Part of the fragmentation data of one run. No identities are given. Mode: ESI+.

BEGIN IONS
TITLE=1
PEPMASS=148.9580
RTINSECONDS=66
78.9950 27
86.0193 35
88.9815 44
93.0307 7
102.0121 5
121.0283 6
123.9701 4
130.0084 100
130.1567 4
END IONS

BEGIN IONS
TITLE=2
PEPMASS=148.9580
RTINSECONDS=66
78.9979 18
86.0193 13
88.9822 30
88.9899 9
102.0141 6
106.9918 6
109.9931 6
121.0279 7
130.0098 100
END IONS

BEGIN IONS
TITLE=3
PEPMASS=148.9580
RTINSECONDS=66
65.0377 5
70.9431 8
78.9975 24
86.0189 12
88.9831 25
102.0107 16
121.0307 11
130.0081 100
131.0154 13
END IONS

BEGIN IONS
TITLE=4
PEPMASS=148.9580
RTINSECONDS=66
78.9962 33
86.0149 12
86.0212 7
88.9831 27
93.0330 6
102.0144 7
121.0266 5
130.0078 100
END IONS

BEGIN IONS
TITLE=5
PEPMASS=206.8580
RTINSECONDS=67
138.9612 60
146.9662 59
147.0088 17
148.9489 28
164.9801 20
165.8339 18
166.9586 100
167.9621 42
168.9585 30
190.9915 20
END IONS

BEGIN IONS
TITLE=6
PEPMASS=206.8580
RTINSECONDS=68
138.9643 48
146.9692 25
156.9736 20
160.9945 12
164.9747 14
164.9852 18
165.9789 13
166.9572 100
169.0374 14
184.9648 17
END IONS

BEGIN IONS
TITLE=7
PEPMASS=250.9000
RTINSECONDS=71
116.9750 18
160.9603 100
173.0558 18
190.9015 29
192.9973 19
204.9486 36
208.9103 27
234.0099 48
235.0146 32
237.2198 21
END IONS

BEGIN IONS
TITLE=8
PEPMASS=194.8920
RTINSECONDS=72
106.9910 52
113.9449 21
113.9622 100
116.9823 19
132.9664 17
138.9655 24
147.9714 21
154.0095 34
158.0021 52
176.9612 23
END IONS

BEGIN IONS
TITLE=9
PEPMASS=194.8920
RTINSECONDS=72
106.9900 56
116.9776 46
117.0342 30
118.9725 31
137.9675 36
153.0162 42
156.9679 83
158.0022 100
176.9541 46
179.9912 46
END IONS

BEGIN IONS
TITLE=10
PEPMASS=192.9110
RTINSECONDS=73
72.9381 32
109.9491 49
110.9535 86
113.9634 100
135.0035 49
136.9844 36
150.9639 41
150.9747 98
153.0157 31
175.0201 26
END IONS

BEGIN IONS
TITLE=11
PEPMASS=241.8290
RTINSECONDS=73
142.9263 12
158.9008 17
160.9586 28
161.9593 20
183.9329 14
201.0355 12
204.9474 100
217.1310 19
222.9555 25
225.1620 12
END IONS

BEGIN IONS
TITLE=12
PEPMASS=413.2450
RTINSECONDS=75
260.8345 47
275.8456 66
350.8757 47
353.2398 59
355.2398 77
356.2438 46
367.2468 45
376.7780 56
395.0617 100
396.2672 77
END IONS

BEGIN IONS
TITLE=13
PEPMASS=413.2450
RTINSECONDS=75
173.0393 80
328.9424 65
334.8322 77
355.2390 66
373.2363 62
380.8692 76
395.0512 75
396.2799 57
397.2403 100
397.2682 76
END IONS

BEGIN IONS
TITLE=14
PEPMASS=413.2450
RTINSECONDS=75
328.9201 23
334.8363 24
349.0583 20
353.2205 27
373.2480 76
380.8715 26
396.2672 100
397.2476 20
397.2770 33
413.2451 36
END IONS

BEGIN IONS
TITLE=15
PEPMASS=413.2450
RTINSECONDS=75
269.1360 61
292.9431 53
334.8296 43
336.8441 57
349.0560 55
355.2369 49
368.2402 61
396.2624 100
397.2728 64
398.2442 60
END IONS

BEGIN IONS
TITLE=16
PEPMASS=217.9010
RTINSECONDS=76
116.9761 66
141.0133 79
142.9090 83
148.9057 83
163.0066 100
165.0524 65
178.9558 86
183.9346 66
199.0228 69
201.0443 76
END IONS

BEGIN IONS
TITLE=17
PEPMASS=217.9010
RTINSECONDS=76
128.0618 49
130.1273 35
134.9699 61
141.8539 46
149.9657 36
159.9930 38
172.9589 38
178.9607 43
179.0038 44
183.9353 100
END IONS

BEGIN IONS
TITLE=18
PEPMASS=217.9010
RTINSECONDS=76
130.0111 30
134.9666 63
160.0026 23
165.0565 31
177.0317 35
178.9600 100
179.0917 23
183.9327 55
185.0400 25
201.0444 42
END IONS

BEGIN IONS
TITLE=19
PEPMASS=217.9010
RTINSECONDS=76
92.0428 23
124.8978 19
142.9067 49
163.1478 100
174.0082 17
178.0267 19
178.9525 31
178.9625 60
183.9308 44
201.0401 31
END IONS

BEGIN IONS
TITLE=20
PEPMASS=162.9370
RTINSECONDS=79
83.9331 32
91.0548 79
94.9597 42
102.0099 30
105.0624 25
109.0687 33
121.0614 39
124.9570 100
125.0193 36
148.0796 26
END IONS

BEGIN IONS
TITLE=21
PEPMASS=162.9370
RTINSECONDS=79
81.9537 33
103.0092 100
107.0508 80
119.0434 50
124.9475 33
124.9570 67
130.0198 29
144.0358 51
148.0235 41
148.0665 88
END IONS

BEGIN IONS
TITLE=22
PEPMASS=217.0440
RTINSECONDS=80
56.9400 17
116.9768 19
142.9032 33
161.0008 18
177.0176 20
183.9296 100
198.0308 13
201.0273 26
201.0450 25
202.0650 18
END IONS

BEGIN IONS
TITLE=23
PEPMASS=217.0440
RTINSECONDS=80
115.0367 43
131.9745 62
133.9258 84
142.9046 100
175.1501 34
181.0412 35
181.9824 37
183.9362 51
201.0430 55
201.0561 75
END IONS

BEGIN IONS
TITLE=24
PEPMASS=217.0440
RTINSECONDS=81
133.9216 55
141.0081 36
142.9150 84
151.9897 38
155.0694 38
158.8954 39
165.9199 52
183.9312 76
201.0479 100
201.0659 43
END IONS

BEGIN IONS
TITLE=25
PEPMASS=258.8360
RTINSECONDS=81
133.0008 100
166.9367 13
171.2160 9
172.9326 11
173.9666 21
194.0038 8
194.9331 8
203.8031 13
220.9892 13
242.0446 13
END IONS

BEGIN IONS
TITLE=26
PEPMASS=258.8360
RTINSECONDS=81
95.0949 15
133.0002 100
134.0053 19
134.9975 13
137.9680 8
164.9792 16
201.8690 10
216.9003 9
217.9562 21
250.0975 9
END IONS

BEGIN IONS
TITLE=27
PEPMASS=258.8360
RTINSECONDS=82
133.0024 100
133.1011 10
176.9342 10
184.9159 10
187.9110 10
202.9316 8
217.9583 15
222.0205 9
243.0810 12
243.1182 14
END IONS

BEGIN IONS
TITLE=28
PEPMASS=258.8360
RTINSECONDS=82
133.0007 100
160.9087 12
173.9690 13
176.9357 12
176.9609 10
180.9637 7
215.0806 8
216.9003 11
217.9565 10
225.0659 10
END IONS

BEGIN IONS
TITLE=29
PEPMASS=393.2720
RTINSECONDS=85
81.0117 57
278.8733 31
280.8223 40
303.1997 35
305.8223 34
310.9250 31
311.1594 77
338.9226 100
349.0574 39
349.1968 37
END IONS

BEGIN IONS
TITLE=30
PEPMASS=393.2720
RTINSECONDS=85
262.3163 25
268.9067 25
309.1419 43
310.1462 53
311.1670 22
311.2777 52
334.0530 71
338.9221 100
349.0402 50
349.0597 84
END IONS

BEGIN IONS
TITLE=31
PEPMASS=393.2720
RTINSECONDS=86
274.9820 28
290.3204 27
292.9217 37
309.1459 37
310.9078 32
311.1667 54
312.3203 48
318.8789 40
338.9331 100
349.0608 29
END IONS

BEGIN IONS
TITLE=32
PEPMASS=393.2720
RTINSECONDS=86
252.8031 48
275.0697 34
288.3284 78
290.8433 56
303.1878 52
309.1435 36
311.1697 99
313.1635 100
334.8443 62
338.9297 91
END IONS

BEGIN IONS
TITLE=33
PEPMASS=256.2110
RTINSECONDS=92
88.0364 9
132.9442 13
133.0009 100
139.8573 10
144.9130 12
167.1568 12
195.0588 9
213.9801 11
238.1025 10
241.0965 9
END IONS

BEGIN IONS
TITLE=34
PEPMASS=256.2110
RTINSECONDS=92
130.0090 24
132.9997 100
133.0117 18
174.9690 19
178.0363 17
195.1388 13
198.9263 14
199.0058 15
215.9560 15
217.9850 14
END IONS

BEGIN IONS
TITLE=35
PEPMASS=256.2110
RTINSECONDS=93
133.0022 100
140.9493 22
147.1191 18
157.1026 16
160.9118 25
174.9926 14
176.9306 32
196.9122 24
217.9019 13
256.2119 20
END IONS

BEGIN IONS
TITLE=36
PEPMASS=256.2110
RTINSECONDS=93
100.0254 22
133.0020 100
151.0548 34
168.9462 29
188.9226 23
196.9130 23
213.9979 22
215.9921 19
217.9581 38
241.0995 34
END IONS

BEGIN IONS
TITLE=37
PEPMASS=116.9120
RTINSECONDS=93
60.9844 100
77.0379 9
90.0452 33
102.0037 10
102.0124 61
END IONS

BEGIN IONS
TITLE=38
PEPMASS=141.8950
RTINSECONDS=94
60.9850 14
100.9558 10
102.0138 100
120.0219 10
END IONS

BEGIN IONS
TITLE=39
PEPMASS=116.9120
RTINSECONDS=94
60.9868 17
65.0434 22
90.0340 6
102.0093 60
102.0149 100
END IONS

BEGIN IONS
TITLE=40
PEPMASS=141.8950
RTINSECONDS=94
60.9870 25
100.9564 6
102.0131 100
120.0236 13
125.9621 5
END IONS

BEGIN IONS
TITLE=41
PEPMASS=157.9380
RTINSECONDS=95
72.9880 35
95.0633 69
97.9706 31
106.9919 95
112.9706 21
116.9734 100
117.0353 27
124.8991 28
141.9623 18
142.9013 18
END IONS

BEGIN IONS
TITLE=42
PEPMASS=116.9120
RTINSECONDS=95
58.0654 8
59.0717 7
60.9823 10
60.9880 8
61.0083 9
90.0408 9
102.0113 100
END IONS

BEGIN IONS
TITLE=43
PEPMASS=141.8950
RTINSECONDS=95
60.9868 16
100.9601 9
102.0135 100
102.9534 4
120.0242 11
END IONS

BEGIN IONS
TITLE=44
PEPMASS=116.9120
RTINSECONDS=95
59.0720 16
60.9726 6
60.9856 24
61.0111 6
93.0350 8
102.0139 100
END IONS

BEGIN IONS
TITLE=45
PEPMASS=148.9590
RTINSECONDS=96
65.0387 8
66.0436 5
74.9978 5
78.9977 48
86.0208 9
88.9819 40
95.0864 5
121.0279 12
130.0078 100
130.9770 5
END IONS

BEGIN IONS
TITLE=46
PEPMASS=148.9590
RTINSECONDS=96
78.9987 26
86.0192 17
88.9809 39
93.0357 15
102.0110 7
121.0312 9
130.0074 100
131.0121 8
END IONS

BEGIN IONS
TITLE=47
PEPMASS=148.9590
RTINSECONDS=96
78.9975 46
86.0167 26
88.9804 72
102.0130 11
105.0355 8
121.0260 15
121.0338 6
129.9979 37
130.0085 100
130.0433 7
END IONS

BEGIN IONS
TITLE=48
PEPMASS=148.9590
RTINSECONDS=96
60.9843 6
78.9979 32
86.0127 9
86.0211 7
88.9757 7
88.9855 22
102.0124 5
121.0290 8
130.0072 100
END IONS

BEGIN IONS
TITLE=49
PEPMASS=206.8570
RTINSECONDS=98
120.9145 19
138.9624 47
138.9910 13
146.9670 36
156.9820 21
164.9745 32
165.9789 16
166.9490 19
166.9599 100
174.9790 19
END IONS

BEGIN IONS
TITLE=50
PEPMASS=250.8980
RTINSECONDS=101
93.8827 19
155.0298 21
160.9623 32
160.9726 23
161.9193 26
190.0071 41
190.0272 19
204.9502 100
232.9739 18
233.9965 24
END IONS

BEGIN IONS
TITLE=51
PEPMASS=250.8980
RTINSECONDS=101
160.9603 61
161.9220 24
190.9096 28
191.9431 27
204.9488 100
219.9652 46
222.9597 41
232.0275 32
233.1173 30
234.0005 43
END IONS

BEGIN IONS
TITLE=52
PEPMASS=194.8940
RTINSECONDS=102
72.9384 44
106.9934 92
113.9659 37
116.9761 74
138.0666 32
138.9626 100
155.0268 27
158.0008 72
176.9515 31
178.0665 21
END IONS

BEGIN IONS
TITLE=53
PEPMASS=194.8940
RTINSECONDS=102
70.9599 40
72.9358 68
106.9938 100
113.9608 47
113.9696 25
116.9789 78
132.9639 30
155.9742 47
158.0029 83
193.0667 29
END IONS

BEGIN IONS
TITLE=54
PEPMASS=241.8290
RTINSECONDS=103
142.9081 27
154.0309 14
160.9652 14
183.9270 52
186.9035 16
201.0339 15
203.1004 18
204.9506 100
223.0497 16
227.0865 17
END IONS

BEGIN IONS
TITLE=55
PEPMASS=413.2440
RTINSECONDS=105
110.9387 57
172.9094 39
215.1808 69
301.1364 47
353.2210 55
355.2427 55
357.7564 55
396.2747 52
397.2438 100
413.2470 57
END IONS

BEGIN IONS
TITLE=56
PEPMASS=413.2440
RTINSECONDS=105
220.0109 29
290.8400 25
351.0733 19
353.2257 34
355.2470 50
356.8401 19
367.0507 25
395.0654 23
396.2726 100
397.1130 21
END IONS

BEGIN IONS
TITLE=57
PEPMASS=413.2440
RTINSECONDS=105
168.0403 23
221.0685 23
223.0863 22
301.1407 40
353.2277 63
355.9700 25
372.2338 26
395.0644 24
396.2659 100
413.2461 27
END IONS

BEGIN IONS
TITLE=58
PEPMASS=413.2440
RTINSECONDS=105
260.7778 15
293.9491 15
326.8437 15
327.2079 23
334.8317 17
353.2248 20
355.2393 48
356.8454 22
373.2458 26
396.2667 100
END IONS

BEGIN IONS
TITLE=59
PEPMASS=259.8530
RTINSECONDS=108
85.9526 20
116.9730 20
131.9299 20
133.0019 100
178.9996 26
202.9224 24
204.9509 50
222.9629 41
223.0895 22
243.0792 23
END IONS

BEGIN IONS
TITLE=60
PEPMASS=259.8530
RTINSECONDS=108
116.9682 17
133.0009 100
134.9926 8
135.0051 9
160.9570 8
173.9659 17
196.0611 8
204.9525 16
222.9600 14
223.0505 10
END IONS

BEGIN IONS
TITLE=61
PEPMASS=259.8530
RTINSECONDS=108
133.0007 100
134.9957 12
145.9577 11
160.9644 7
169.9982 16
203.9102 9
204.9510 33
217.9897 9
222.9648 18
226.0757 7
END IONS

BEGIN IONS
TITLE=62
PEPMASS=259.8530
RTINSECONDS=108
60.0037 13
133.0009 100
135.0030 11
145.9508 15
172.8502 19
176.9221 11
204.9511 24
217.9564 10
222.9619 20
223.8781 11
END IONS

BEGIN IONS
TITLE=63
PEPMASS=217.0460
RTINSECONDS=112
136.1179 27
141.0092 81
143.0427 43
156.0330 25
160.9145 31
164.0798 18
183.9284 100
201.0318 33
201.0666 39
214.7522 27
END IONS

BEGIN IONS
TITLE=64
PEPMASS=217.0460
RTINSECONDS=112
133.9270 40
134.9629 18
141.0056 23
142.9054 27
178.0210 16
178.9207 19
178.9576 18
183.9318 100
201.0498 57
214.8703 29
END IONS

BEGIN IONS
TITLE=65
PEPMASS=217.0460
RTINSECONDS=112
101.0176 49
111.0388 57
113.9618 65
115.0285 84
133.9290 83
142.9053 49
161.0022 79
178.9203 86
181.9183 65
183.9275 100
END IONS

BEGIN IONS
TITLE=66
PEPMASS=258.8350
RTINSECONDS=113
79.0708 14
133.0008 100
133.9640 25
134.0042 10
134.0769 12
135.0355 26
173.9640 21
175.0060 10
176.9319 11
188.9089 10
END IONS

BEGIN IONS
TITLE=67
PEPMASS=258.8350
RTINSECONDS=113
100.0187 10
131.9807 10
133.0004 100
134.9987 14
160.9130 21
167.0404 11
173.9680 20
215.0154 10
216.8994 11
243.0889 13
END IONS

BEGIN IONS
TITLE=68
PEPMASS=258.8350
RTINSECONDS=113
104.9587 9
133.0000 100
133.9971 8
134.9983 20
155.0291 7
173.9689 13
188.9097 7
199.0208 7
241.0643 9
241.9682 7
END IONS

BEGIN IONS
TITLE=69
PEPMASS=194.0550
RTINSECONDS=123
72.9377 32
106.9900 15
113.9665 72
129.0676 15
135.0438 100
138.0642 17
171.9832 15
175.1522 17
176.9496 18
178.0981 16
END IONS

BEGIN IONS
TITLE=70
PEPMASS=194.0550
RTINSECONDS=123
72.9361 22
92.9081 18
107.0517 31
113.9613 34
135.0450 100
136.0024 17
138.9662 30
176.9525 32
178.0558 32
179.1154 21
END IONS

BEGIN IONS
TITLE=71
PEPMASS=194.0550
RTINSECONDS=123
72.9353 26
107.0482 11
112.9899 13
113.9659 11
114.9468 12
116.9784 11
135.0424 100
146.9757 14
154.9810 10
176.9589 20
END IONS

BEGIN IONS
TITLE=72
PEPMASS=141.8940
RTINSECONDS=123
60.9848 13
100.9567 13
102.0129 100
103.9550 9
120.0251 5
END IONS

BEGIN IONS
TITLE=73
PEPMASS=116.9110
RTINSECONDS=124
102.0083 89
102.0168 100
END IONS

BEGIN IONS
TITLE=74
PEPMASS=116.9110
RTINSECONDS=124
60.9872 10
102.0117 100
105.0703 18
END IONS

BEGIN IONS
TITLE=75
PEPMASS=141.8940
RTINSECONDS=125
60.9880 24
102.0124 100
120.0244 11
END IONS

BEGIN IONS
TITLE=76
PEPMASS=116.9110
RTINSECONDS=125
58.0631 40
59.0712 100
90.0372 100
102.0126 98
115.0528 77
END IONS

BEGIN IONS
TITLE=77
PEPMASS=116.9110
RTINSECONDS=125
58.0658 23
102.0139 100
END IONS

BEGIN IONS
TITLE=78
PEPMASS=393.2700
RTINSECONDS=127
87.9489 32
131.9345 24
137.8374 32
144.8918 23
259.9083 24
303.9450 24
313.8745 29
338.9257 100
354.2225 26
355.0055 27
END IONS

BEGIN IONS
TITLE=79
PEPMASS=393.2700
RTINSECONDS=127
149.0213 22
268.9367 32
275.8340 23
289.7741 24
323.9658 24
333.8312 27
338.9266 100
349.0583 29
349.1960 27
354.2168 23
END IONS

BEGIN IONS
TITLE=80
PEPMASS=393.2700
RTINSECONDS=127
264.9877 15
276.8871 23
311.1696 26
338.9351 100
340.9128 17
349.0554 30
349.1946 18
350.8904 18
354.2173 51
354.2341 20
END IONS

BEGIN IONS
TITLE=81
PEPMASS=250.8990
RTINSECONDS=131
160.9622 48
183.9310 36
190.0096 14
190.8929 48
192.9006 32
192.9951 22
204.9497 100
205.8676 71
209.0014 18
233.9983 43
END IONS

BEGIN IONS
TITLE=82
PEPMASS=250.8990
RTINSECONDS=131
160.9598 36
161.9283 33
183.9326 35
192.9748 35
194.9609 34
204.9502 100
211.0492 30
213.0181 44
215.0088 29
234.0051 38
END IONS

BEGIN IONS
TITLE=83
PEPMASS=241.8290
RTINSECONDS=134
142.9061 48
159.9648 33
165.9254 45
183.0222 27
183.9322 100
186.1356 33
195.0545 34
199.9270 75
209.0464 37
227.0178 27
END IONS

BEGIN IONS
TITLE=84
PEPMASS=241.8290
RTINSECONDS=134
120.0796 30
141.9570 16
159.9666 17
183.9300 100
184.8988 21
199.9243 30
200.0694 15
200.0975 17
201.0375 27
225.8680 17
END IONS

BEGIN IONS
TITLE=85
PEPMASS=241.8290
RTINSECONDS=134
142.8969 19
142.9119 38
164.9787 40
183.0311 22
183.9311 100
188.9701 21
199.9236 24
200.0182 29
201.0333 24
204.9438 25
END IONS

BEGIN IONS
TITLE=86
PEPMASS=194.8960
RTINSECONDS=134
72.9365 18
106.9907 49
113.9639 43
115.0480 16
116.9760 100
132.9617 11
135.0448 20
135.1142 10
138.9626 14
158.0015 15
END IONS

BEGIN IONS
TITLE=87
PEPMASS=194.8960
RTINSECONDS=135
106.9923 46
113.9367 15
113.9643 65
114.9484 13
116.9768 100
135.0435 40
138.9612 18
156.9772 10
158.0027 60
178.0692 10
END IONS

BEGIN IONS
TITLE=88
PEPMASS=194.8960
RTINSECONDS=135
72.9372 32
106.9910 56
109.9682 38
113.9631 61
114.0121 25
116.9790 100
135.0389 22
156.9697 20
158.0038 33
178.0025 35
END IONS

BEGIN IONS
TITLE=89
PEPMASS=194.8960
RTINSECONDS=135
72.9384 65
72.9883 19
106.9917 17
108.9648 16
109.9690 19
113.9640 22
116.9765 100
135.0446 59
138.9601 14
158.0043 61
END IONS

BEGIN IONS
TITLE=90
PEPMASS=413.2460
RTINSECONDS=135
57.0734 26
210.2659 36
273.1478 34
301.7989 23
334.8354 55
338.9202 25
353.2262 100
373.2291 42
395.0591 75
396.2703 46
END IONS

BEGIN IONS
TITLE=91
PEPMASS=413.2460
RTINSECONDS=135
109.1000 40
124.9932 29
334.8362 36
353.2274 100
354.2251 31
373.2366 53
373.2573 36
395.0684 38
396.2617 33
397.2755 69
END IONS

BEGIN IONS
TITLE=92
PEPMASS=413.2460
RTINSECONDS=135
219.9901 55
265.2708 100
290.8422 47
338.9242 54
353.2210 88
354.1130 86
355.2398 71
395.0628 43
396.2549 90
396.2722 93
END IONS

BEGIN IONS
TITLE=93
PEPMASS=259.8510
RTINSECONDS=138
87.0731 16
133.0013 100
134.9919 11
160.9584 24
204.9501 95
206.1151 12
220.0640 13
222.9582 16
245.2254 15
248.9329 15
END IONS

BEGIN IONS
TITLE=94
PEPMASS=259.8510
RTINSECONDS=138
132.9999 100
134.0062 9
160.9606 14
178.9905 7
204.9389 10
204.9553 19
209.1590 12
217.0554 7
220.0553 9
222.9539 11
END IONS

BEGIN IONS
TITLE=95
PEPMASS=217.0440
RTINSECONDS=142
133.9261 100
137.9888 60
140.9788 61
141.0085 50
159.9993 45
178.0111 61
178.1821 77
180.0036 43
201.0421 37
202.0495 41
END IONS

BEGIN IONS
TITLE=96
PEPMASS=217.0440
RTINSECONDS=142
92.8981 25
96.9575 27
133.9288 87
141.0086 51
159.9999 100
174.9647 31
178.0108 44
179.9976 25
197.0343 36
201.0567 38
END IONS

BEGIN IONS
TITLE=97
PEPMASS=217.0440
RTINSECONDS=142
131.0255 45
133.9250 83
135.9220 26
161.0507 22
175.0569 52
175.0810 22
176.0127 48
178.0124 76
201.0430 100
201.0629 19
END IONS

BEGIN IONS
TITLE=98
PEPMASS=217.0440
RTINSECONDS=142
116.9733 39
129.0491 40
133.9292 87
142.9112 81
174.9661 59
175.0297 46
178.0113 100
179.9859 37
180.0109 48
201.0388 42
END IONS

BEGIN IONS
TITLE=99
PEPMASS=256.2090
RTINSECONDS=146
99.1383 11
105.0716 11
107.1161 13
133.0002 100
134.0053 10
140.9500 17
187.9333 13
197.0415 18
198.0051 11
216.9276 22
END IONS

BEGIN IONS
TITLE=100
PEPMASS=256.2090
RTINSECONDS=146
130.9851 17
132.9917 31
133.0022 100
168.9415 13
175.9783 18
195.1143 19
213.1660 24
214.0448 16
217.9589 21
241.1040 21
END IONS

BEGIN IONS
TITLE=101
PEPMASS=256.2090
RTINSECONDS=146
133.0014 100
156.9586 6
173.9958 5
174.9695 10
196.8983 12
197.0335 6
199.0125 6
199.0249 5
200.9066 6
256.2061 10
END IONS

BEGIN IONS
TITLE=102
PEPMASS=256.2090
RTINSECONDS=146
72.9983 7
133.0008 100
160.9337 7
174.9268 8
183.9303 14
196.8985 7
197.0337 15
200.9115 8
205.9072 8
213.0461 11
END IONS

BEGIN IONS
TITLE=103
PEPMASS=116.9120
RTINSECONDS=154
102.0152 100
102.0450 46
END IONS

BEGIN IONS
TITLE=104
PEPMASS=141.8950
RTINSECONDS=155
60.9861 22
102.0128 100
120.0249 16
END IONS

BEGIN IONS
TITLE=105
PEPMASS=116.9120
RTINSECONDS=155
91.0567 100
102.0074 53
END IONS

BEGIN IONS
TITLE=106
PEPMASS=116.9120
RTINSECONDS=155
58.0644 100
102.0044 94
END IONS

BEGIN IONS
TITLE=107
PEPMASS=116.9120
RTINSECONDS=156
90.0363 100
102.0098 41
END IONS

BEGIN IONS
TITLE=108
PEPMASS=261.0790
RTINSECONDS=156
56.9128 5
133.0019 33
133.9218 5
134.9986 5
151.9340 7
160.9601 21
204.9489 100
205.9130 6
219.0483 5
222.9593 22
END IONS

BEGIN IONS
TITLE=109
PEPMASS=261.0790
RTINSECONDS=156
124.9391 5
133.0001 40
133.9207 8
157.9864 7
160.9595 45
178.9721 8
204.9510 100
221.9245 6
222.9605 32
223.9064 5
END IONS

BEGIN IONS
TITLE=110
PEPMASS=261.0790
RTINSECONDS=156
133.0016 47
134.9960 10
159.0215 7
160.9590 34
175.0537 13
178.9245 14
178.9696 8
204.9492 100
205.9186 7
222.9569 45
END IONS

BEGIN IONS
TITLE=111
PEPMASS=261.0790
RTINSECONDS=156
133.0013 46
134.0000 5
141.0119 6
160.9588 24
161.9176 8
203.9136 8
204.9487 100
205.9034 5
222.9616 42
243.1116 6
END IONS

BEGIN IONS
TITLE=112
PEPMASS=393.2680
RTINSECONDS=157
72.0486 57
78.0569 65
133.9498 86
148.8620 64
269.8681 100
309.0075 67
313.1885 64
335.0927 56
356.2298 56
362.1288 57
END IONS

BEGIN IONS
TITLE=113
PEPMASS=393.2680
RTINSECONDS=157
200.9867 48
262.8742 52
272.8658 38
276.8819 55
280.9998 46
293.9277 42
304.8630 76
338.9281 100
338.9435 67
347.3403 80
END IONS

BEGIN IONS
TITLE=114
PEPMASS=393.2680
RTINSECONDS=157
149.0240 20
173.1349 22
200.9905 26
218.8798 63
233.9217 29
309.1092 19
349.0519 100
355.1824 32
355.2264 56
355.2430 38
END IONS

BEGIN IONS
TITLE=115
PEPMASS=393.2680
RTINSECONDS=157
193.0051 70
263.2508 70
308.8542 44
310.8539 46
329.2321 74
333.8292 55
338.9229 46
349.0660 73
351.0706 100
355.2467 42
END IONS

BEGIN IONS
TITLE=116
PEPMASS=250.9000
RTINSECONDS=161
147.0841 34
149.0128 34
160.9653 100
171.0073 32
171.1195 37
183.9266 32
194.9581 40
204.9465 35
212.9327 30
234.0038 87
END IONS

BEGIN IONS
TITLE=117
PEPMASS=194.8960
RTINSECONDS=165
72.9381 20
106.9929 28
113.9626 100
116.9758 84
152.9744 18
156.9174 16
157.9983 51
175.8928 16
176.9593 25
179.0135 19
END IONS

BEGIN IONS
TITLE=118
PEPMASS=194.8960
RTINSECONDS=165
72.9369 24
78.9950 9
88.9812 10
106.9933 33
113.9636 100
114.9914 11
116.9682 17
116.9768 39
153.0052 10
158.0024 29
END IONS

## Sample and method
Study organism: Lecanicillium psalliotae
Mass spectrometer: Xevo TQ MS
Strain: H35
Study: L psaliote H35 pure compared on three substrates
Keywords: Hyperparasite fungi
MassIVE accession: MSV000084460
